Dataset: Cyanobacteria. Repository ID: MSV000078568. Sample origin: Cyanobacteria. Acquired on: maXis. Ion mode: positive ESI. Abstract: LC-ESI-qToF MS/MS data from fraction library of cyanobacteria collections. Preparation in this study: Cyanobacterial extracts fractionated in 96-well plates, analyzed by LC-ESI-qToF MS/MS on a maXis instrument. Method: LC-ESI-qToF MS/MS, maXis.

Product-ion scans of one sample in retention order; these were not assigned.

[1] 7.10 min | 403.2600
[105.071   64 | 151.098   56 | 153.024   50 | 157.065   57 | 163.112   62 | 164.072   49 | 183.117   51 | 187.067   58 | 283.251   49 | 291.126   61 | 308.666   51 | 317.199   54 | 325.213   54 | 336.220   62 | 337.170   100 | 351.694   49 | 360.182   53 | 361.134   49 | 363.209   60 | 366.318   67 | 369.111   51 | 373.240   57 | 383.154   58 | 386.704   85 | 393.684   67 | 399.068   49 | 401.171   56]

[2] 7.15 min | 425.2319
[62.935   67 | 125.068   46 | 127.072   48 | 147.949   54 | 151.097   41 | 160.926   44 | 175.144   57 | 214.130   47 | 217.756   57 | 224.911   46 | 226.959   77 | 235.065   42 | 237.160   60 | 243.046   47 | 250.964   40 | 287.199   49 | 288.919   65 | 299.123   49 | 326.307   44 | 329.189   41 | 344.221   42 | 356.121   53 | 363.888   42 | 365.191   100 | 365.655   51 | 377.708   56 | 384.163   42 | 385.176   73 | 388.214   55 | 390.146   45 | 399.175   43 | 407.264   55 | 409.176   46 | 421.381   43 | 422.219   47 | 423.730   52]

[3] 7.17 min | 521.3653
[141.088   18 | 169.051   18 | 171.064   34 | 186.083   24 | 195.836   21 | 199.082   17 | 200.097   22 | 235.123   21 | 243.124   20 | 246.127   18 | 267.196   20 | 281.061   18 | 281.151   20 | 301.168   19 | 319.051   18 | 322.169   22 | 341.306   100 | 342.311   22 | 347.159   22 | 359.318   26 | 386.186   19 | 392.192   18 | 409.188   18 | 413.215   36 | 421.226   32 | 423.324   24 | 450.996   21 | 456.209   26 | 481.351   19 | 482.360   18 | 491.722   22 | 506.172   18 | 507.180   19 | 518.373   20 | 519.334   33 | 519.831   23]

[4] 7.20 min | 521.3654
[135.052   53 | 155.067   92 | 157.052   53 | 158.966   66 | 177.098   52 | 215.089   52 | 233.293   53 | 243.122   51 | 243.145   56 | 254.844   46 | 262.922   72 | 267.265   47 | 286.010   52 | 324.900   73 | 341.308   89 | 342.319   55 | 359.308   78 | 361.126   56 | 368.908   46 | 376.190   52 | 385.184   100 | 392.823   49 | 392.858   51 | 396.658   69 | 408.745   52 | 423.160   59 | 453.167   66 | 457.195   48 | 461.152   47 | 472.226   58 | 497.897   51 | 498.150   48 | 498.990   49 | 509.809   52 | 518.164   55 | 519.479   47]

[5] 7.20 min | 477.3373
[142.059   59 | 158.996   55 | 172.039   43 | 186.086   50 | 199.096   51 | 215.091   100 | 257.839   71 | 277.125   46 | 337.168   71 | 344.675   65 | 379.171   46 | 379.202   54 | 393.119   49 | 393.180   30 | 395.189   43 | 404.844   44 | 415.177   40 | 419.736   71 | 421.267   72 | 429.194   51 | 441.266   57 | 451.231   77 | 461.409   49 | 469.217   56 | 470.215   59 | 474.339   48 | 475.252   41 | 475.303   99 | 475.700   54 | 475.802   32]

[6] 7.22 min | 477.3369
[142.059   65 | 145.054   54 | 160.112   56 | 161.045   82 | 176.022   65 | 234.956   63 | 236.940   57 | 244.124   54 | 253.138   68 | 265.753   60 | 273.941   66 | 287.881   60 | 288.922   59 | 298.264   56 | 301.862   57 | 352.926   56 | 358.077   65 | 363.156   66 | 363.300   69 | 364.906   59 | 366.299   100 | 367.297   59 | 388.160   75 | 393.166   56 | 397.168   82 | 399.199   59 | 411.199   59 | 415.042   57 | 434.235   79 | 451.098   76 | 452.680   59 | 461.172   84 | 466.411   54 | 468.248   56 | 475.234   56 | 475.318   79]

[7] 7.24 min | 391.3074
[90.976   57 | 140.055   56 | 149.023   69 | 154.997   66 | 167.029   57 | 199.060   66 | 209.160   88 | 225.043   68 | 231.104   65 | 245.051   60 | 246.140   100 | 247.055   60 | 249.243   75 | 252.044   71 | 258.284   60 | 268.935   66 | 275.230   59 | 276.199   65 | 283.194   56 | 290.202   63 | 295.227   57 | 297.350   71 | 309.103   74 | 312.981   63 | 328.147   71 | 336.198   60 | 348.250   59 | 349.194   75 | 361.762   71 | 362.686   54 | 370.178   84 | 371.209   54 | 374.317   65 | 383.743   96 | 388.250   74 | 389.246   63]

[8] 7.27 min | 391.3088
[149.023   33 | 150.028   41 | 173.117   33 | 215.122   34 | 222.183   32 | 234.133   53 | 243.149   39 | 251.179   37 | 251.933   40 | 252.155   32 | 253.100   39 | 261.176   39 | 262.176   34 | 269.062   42 | 293.204   100 | 313.263   32 | 316.165   34 | 337.202   46 | 337.235   45 | 340.242   40 | 344.196   38 | 348.309   41 | 349.916   57 | 359.747   43 | 362.664   32 | 363.228   35 | 374.721   35 | 380.269   32 | 389.229   62 | 389.257   36]

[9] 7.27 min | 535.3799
[111.055   45 | 127.034   39 | 134.094   35 | 163.077   38 | 170.090   34 | 171.065   37 | 200.094   36 | 226.945   39 | 243.124   38 | 244.129   47 | 256.059   36 | 259.141   41 | 262.039   39 | 263.122   37 | 264.124   37 | 270.248   38 | 298.278   40 | 310.305   37 | 314.804   48 | 382.321   40 | 389.667   45 | 406.725   36 | 421.217   34 | 428.775   38 | 431.184   38 | 435.239   36 | 441.104   34 | 456.762   46 | 475.432   35 | 531.379   39 | 532.382   100 | 532.421   43 | 533.330   40 | 533.395   45 | 533.814   44 | 533.864   55]

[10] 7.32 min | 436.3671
[122.056   51 | 122.100   54 | 144.001   43 | 161.842   83 | 175.149   71 | 193.108   55 | 197.049   47 | 199.091   57 | 205.096   46 | 239.110   49 | 275.082   43 | 282.090   45 | 282.913   63 | 288.924   48 | 300.130   44 | 324.918   51 | 325.288   53 | 333.217   53 | 343.156   47 | 356.201   44 | 363.691   66 | 371.166   84 | 372.165   48 | 374.275   45 | 377.191   45 | 378.208   51 | 388.839   46 | 388.949   48 | 407.259   48 | 408.706   44 | 418.259   43 | 429.294   47 | 433.294   100 | 434.230   45 | 434.261   61 | 434.717   60]

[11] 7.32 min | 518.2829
[217.193   63 | 226.953   49 | 231.165   88 | 243.140   64 | 251.164   73 | 253.151   78 | 255.051   61 | 257.146   76 | 264.240   68 | 266.909   75 | 267.895   66 | 282.020   58 | 293.176   68 | 305.911   68 | 317.922   68 | 381.194   80 | 394.292   63 | 408.292   75 | 429.198   68 | 439.242   64 | 444.194   66 | 450.799   86 | 452.232   64 | 471.233   63 | 480.789   70 | 489.502   100 | 499.249   61 | 499.324   95 | 516.315   64 | 516.398   70]

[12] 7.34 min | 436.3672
[77.899   47 | 158.964   48 | 171.193   56 | 211.064   47 | 230.074   47 | 232.914   49 | 239.046   46 | 290.938   54 | 296.062   66 | 312.296   49 | 315.123   66 | 325.213   100 | 327.179   48 | 333.087   48 | 340.195   52 | 343.130   46 | 343.705   71 | 348.719   65 | 357.190   47 | 367.187   46 | 369.142   47 | 369.888   59 | 373.198   53 | 378.700   60 | 382.065   51 | 390.977   58 | 393.353   46 | 394.870   51 | 405.695   45 | 407.199   79 | 409.201   53 | 424.177   62 | 425.211   51 | 433.254   51 | 433.753   55 | 434.239   47]

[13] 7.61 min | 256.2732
[80.940   89 | 88.075   76 | 102.092   95 | 112.028   75 | 131.962   100 | 140.911   64 | 147.113   69 | 178.986   75 | 190.938   69 | 196.932   95 | 217.070   78 | 229.082   71]

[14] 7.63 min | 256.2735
[62.079   48 | 96.926   45 | 114.922   48 | 116.109   44 | 123.116   100 | 157.120   52 | 157.142   41 | 158.082   44 | 158.154   44 | 175.076   45 | 179.146   46 | 189.155   51 | 191.144   57 | 195.911   75 | 196.871   48 | 205.193   49 | 207.173   49 | 213.136   48 | 214.011   44 | 221.040   45 | 222.899   53 | 225.201   46 | 232.128   52 | 232.926   51 | 235.017   66 | 237.192   41 | 249.863   45 | 252.183   41]

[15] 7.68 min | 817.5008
[140.069   92 | 146.091   76 | 226.945   97 | 237.071   64 | 289.186   75 | 338.175   66 | 346.170   66 | 362.928   66 | 424.914   64 | 477.191   64 | 495.295   83 | 495.937   66 | 497.303   75 | 502.892   64 | 549.271   75 | 618.470   70 | 622.480   83 | 671.796   73 | 692.407   78 | 694.414   85 | 699.407   75 | 709.063   70 | 711.380   75 | 716.586   73 | 726.200   71 | 743.033   64 | 746.775   71 | 752.392   66 | 756.152   95 | 761.035   68 | 770.810   75 | 786.407   76 | 799.412   85 | 799.722   66 | 813.512   93 | 814.533   100]

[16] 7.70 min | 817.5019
[131.085   44 | 158.039   44 | 158.956   47 | 210.154   50 | 219.168   44 | 226.955   51 | 244.037   54 | 279.123   47 | 285.240   70 | 321.216   57 | 348.911   50 | 349.201   44 | 369.000   44 | 422.854   56 | 431.288   53 | 551.133   48 | 556.965   46 | 631.364   47 | 638.780   46 | 650.842   48 | 653.489   51 | 709.264   49 | 714.276   46 | 719.945   50 | 751.715   50 | 754.949   46 | 762.491   48 | 764.426   46 | 765.455   52 | 774.345   46 | 776.872   52 | 782.005   50 | 806.331   61 | 813.486   100 | 814.503   60 | 815.454   78]

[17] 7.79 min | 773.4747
[145.097   31 | 150.062   32 | 193.122   30 | 213.110   31 | 226.953   100 | 241.102   32 | 242.926   35 | 249.080   30 | 260.071   35 | 268.172   32 | 273.145   33 | 285.244   37 | 301.179   40 | 311.256   31 | 389.188   32 | 408.054   36 | 413.916   42 | 419.738   37 | 425.296   32 | 509.317   31 | 532.275   35 | 594.479   35 | 606.357   30 | 614.770   32 | 635.441   32 | 640.180   31 | 664.329   44 | 677.482   32 | 738.290   33 | 751.754   35 | 753.610   32 | 769.510   37 | 770.839   41 | 771.419   47 | 771.461   66 | 771.531   59]

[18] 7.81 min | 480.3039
[135.079   15 | 167.039   14 | 177.117   14 | 225.139   13 | 288.783   14 | 288.922   15 | 292.117   14 | 294.943   14 | 310.280   13 | 314.190   15 | 321.823   14 | 369.195   15 | 387.161   13 | 412.221   14 | 413.294   13 | 417.872   16 | 420.232   30 | 422.134   15 | 422.217   13 | 427.243   15 | 427.754   14 | 440.465   13 | 445.785   13 | 447.240   15 | 447.315   15 | 448.254   100 | 449.262   29 | 449.747   14 | 450.252   57 | 451.324   13 | 460.940   16 | 461.030   13 | 469.244   15 | 469.735   14 | 477.300   14 | 477.339   14]

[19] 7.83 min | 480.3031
[128.955   13 | 135.082   14 | 167.034   13 | 206.115   13 | 217.090   13 | 227.209   12 | 242.848   12 | 249.077   13 | 274.844   12 | 311.150   16 | 325.076   17 | 354.374   16 | 369.142   12 | 376.318   13 | 412.290   24 | 420.230   29 | 421.247   13 | 422.230   12 | 422.760   15 | 432.955   11 | 437.709   12 | 438.196   13 | 439.042   18 | 439.184   15 | 439.318   13 | 441.292   21 | 448.260   100 | 448.326   13 | 449.258   18 | 450.260   29 | 451.268   18 | 452.778   12 | 461.329   11 | 470.037   15 | 477.327   16 | 478.211   11]

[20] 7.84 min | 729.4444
[137.136   68 | 149.060   67 | 149.089   56 | 211.139   83 | 225.085   88 | 227.122   67 | 277.211   70 | 279.077   71 | 304.076   67 | 309.244   55 | 309.986   56 | 311.073   67 | 320.910   67 | 330.314   59 | 356.182   62 | 365.252   64 | 420.243   62 | 429.138   59 | 437.209   58 | 451.251   74 | 461.077   56 | 476.274   74 | 479.224   65 | 480.850   62 | 498.320   88 | 595.862   58 | 607.356   59 | 609.806   67 | 617.782   71 | 658.872   68 | 682.006   85 | 684.981   64 | 692.281   59 | 716.394   79 | 725.474   100 | 727.454   62]

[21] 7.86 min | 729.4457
[165.055   61 | 187.146   60 | 220.984   73 | 226.956   100 | 233.190   55 | 260.119   53 | 292.093   56 | 304.152   52 | 313.274   69 | 315.963   57 | 408.311   52 | 430.095   65 | 441.129   73 | 447.034   68 | 505.274   53 | 508.163   53 | 528.279   52 | 531.417   56 | 551.176   60 | 552.826   52 | 562.789   53 | 565.299   58 | 591.266   64 | 604.814   53 | 607.375   86 | 611.424   61 | 621.984   55 | 675.417   57 | 679.928   73 | 687.703   65 | 718.953   74 | 719.097   52 | 725.458   86 | 726.440   97 | 726.480   52 | 727.458   58]

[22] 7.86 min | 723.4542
[115.124   37 | 149.061   100 | 165.162   47 | 181.130   59 | 214.096   38 | 220.053   36 | 226.953   50 | 233.184   36 | 249.112   46 | 250.111   40 | 262.926   36 | 313.270   41 | 355.109   36 | 376.909   37 | 398.886   39 | 403.241   37 | 418.096   39 | 450.169   36 | 459.156   37 | 467.181   36 | 480.278   41 | 497.311   88 | 497.374   36 | 498.314   37 | 499.351   40 | 512.866   38 | 518.895   49 | 525.438   39 | 551.152   41 | 555.280   43 | 560.464   56 | 562.442   41 | 602.883   48 | 644.229   37 | 680.370   36 | 721.517   55]

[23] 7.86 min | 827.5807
[115.030   44 | 147.040   30 | 153.125   40 | 158.971   28 | 216.915   36 | 226.953   68 | 299.265   43 | 313.267   30 | 314.275   36 | 326.362   31 | 353.230   63 | 355.199   35 | 401.174   33 | 433.266   39 | 471.255   32 | 475.320   34 | 478.784   30 | 492.253   33 | 494.892   29 | 497.306   100 | 504.259   35 | 518.786   33 | 539.406   29 | 571.326   31 | 572.313   37 | 621.845   28 | 627.359   36 | 641.378   37 | 726.453   30 | 737.900   42 | 748.647   32 | 754.736   34 | 813.699   33 | 823.525   30 | 824.557   41 | 825.515   38]

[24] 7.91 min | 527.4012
[216.098   50 | 259.177   51 | 264.914   44 | 274.908   44 | 275.205   44 | 280.045   47 | 280.132   44 | 304.316   43 | 311.242   43 | 313.285   43 | 325.220   48 | 327.935   47 | 332.952   47 | 334.177   51 | 352.904   43 | 361.203   49 | 363.825   45 | 374.037   51 | 384.223   51 | 384.902   45 | 391.725   45 | 398.262   44 | 404.854   50 | 416.926   44 | 469.146   44 | 486.729   50 | 488.337   69 | 496.821   45 | 497.371   100 | 504.997   55 | 506.385   45 | 510.301   52 | 524.602   80 | 525.268   60 | 525.330   58 | 525.877   45]

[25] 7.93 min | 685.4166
[113.056   51 | 151.110   46 | 226.951   53 | 253.145   100 | 261.067   46 | 268.753   53 | 271.151   55 | 285.240   49 | 286.246   48 | 300.927   46 | 301.141   53 | 313.276   75 | 322.098   48 | 326.826   45 | 359.235   54 | 385.175   47 | 407.107   51 | 412.205   46 | 435.186   47 | 455.089   48 | 489.392   57 | 509.380   70 | 556.327   46 | 561.766   47 | 564.349   57 | 582.138   46 | 596.820   46 | 604.854   52 | 638.686   45 | 667.600   49 | 680.308   49 | 682.360   48 | 682.434   90 | 683.336   45 | 683.374   100 | 683.431   57]

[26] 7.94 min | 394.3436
[122.058   55 | 133.103   57 | 149.019   58 | 156.000   58 | 216.944   100 | 285.180   51 | 295.226   39 | 313.190   55 | 319.063   64 | 355.124   64 | 363.157   57 | 369.222   65 | 376.670   80 | 379.196   71 | 392.063   61 | 392.320   65]

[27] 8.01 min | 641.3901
[149.060   52 | 187.032   59 | 188.024   70 | 191.029   64 | 199.065   63 | 209.998   63 | 250.174   55 | 254.952   77 | 283.130   51 | 297.183   64 | 303.119   60 | 304.048   53 | 305.177   49 | 311.167   48 | 315.694   78 | 321.049   66 | 326.243   49 | 371.158   55 | 374.302   60 | 385.214   51 | 391.177   52 | 410.211   77 | 418.869   62 | 508.127   59 | 519.334   40 | 523.692   62 | 569.275   100 | 588.801   64 | 593.305   58 | 607.268   64 | 623.811   59 | 638.443   55 | 639.338   59 | 639.406   70 | 639.476   58 | 639.877   53]

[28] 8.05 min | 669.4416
[158.964   69 | 169.854   56 | 173.080   60 | 175.102   52 | 177.111   51 | 181.127   57 | 203.050   49 | 219.103   55 | 223.059   51 | 226.953   93 | 349.186   52 | 363.099   50 | 363.922   55 | 369.256   100 | 375.249   76 | 394.344   51 | 394.857   96 | 395.938   56 | 397.182   60 | 413.174   88 | 414.187   49 | 430.920   52 | 431.693   69 | 466.317   55 | 483.371   52 | 497.311   65 | 498.304   50 | 507.367   55 | 598.464   61 | 611.296   54 | 634.377   54 | 652.711   54 | 665.898   57 | 666.406   77 | 667.374   57 | 667.939   50]

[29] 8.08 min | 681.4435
[99.018   29 | 121.106   19 | 147.082   19 | 158.967   19 | 207.102   30 | 225.136   23 | 226.950   41 | 243.086   21 | 263.129   26 | 292.876   25 | 313.273   29 | 328.111   22 | 339.186   23 | 345.245   22 | 362.929   20 | 374.298   34 | 389.086   19 | 394.316   27 | 396.342   26 | 401.154   26 | 425.177   60 | 453.227   20 | 477.318   19 | 484.356   20 | 486.873   25 | 489.309   19 | 497.307   100 | 498.308   33 | 498.360   20 | 521.710   19 | 531.422   25 | 550.863   22 | 586.853   20 | 641.782   24 | 678.913   25 | 679.408   30]

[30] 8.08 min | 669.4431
[100.048   45 | 158.966   48 | 195.091   49 | 205.162   42 | 212.132   43 | 220.943   42 | 226.889   47 | 226.951   100 | 229.153   44 | 239.234   40 | 247.046   39 | 314.271   45 | 331.933   40 | 369.138   39 | 379.184   55 | 386.164   42 | 413.196   38 | 414.185   65 | 428.145   38 | 445.953   38 | 446.454   43 | 482.789   39 | 497.311   100 | 497.397   52 | 503.813   40 | 507.408   39 | 528.792   45 | 538.390   38 | 553.542   41 | 581.298   42 | 598.343   38 | 611.621   56 | 621.121   46 | 630.126   43 | 631.417   41 | 642.695   42]
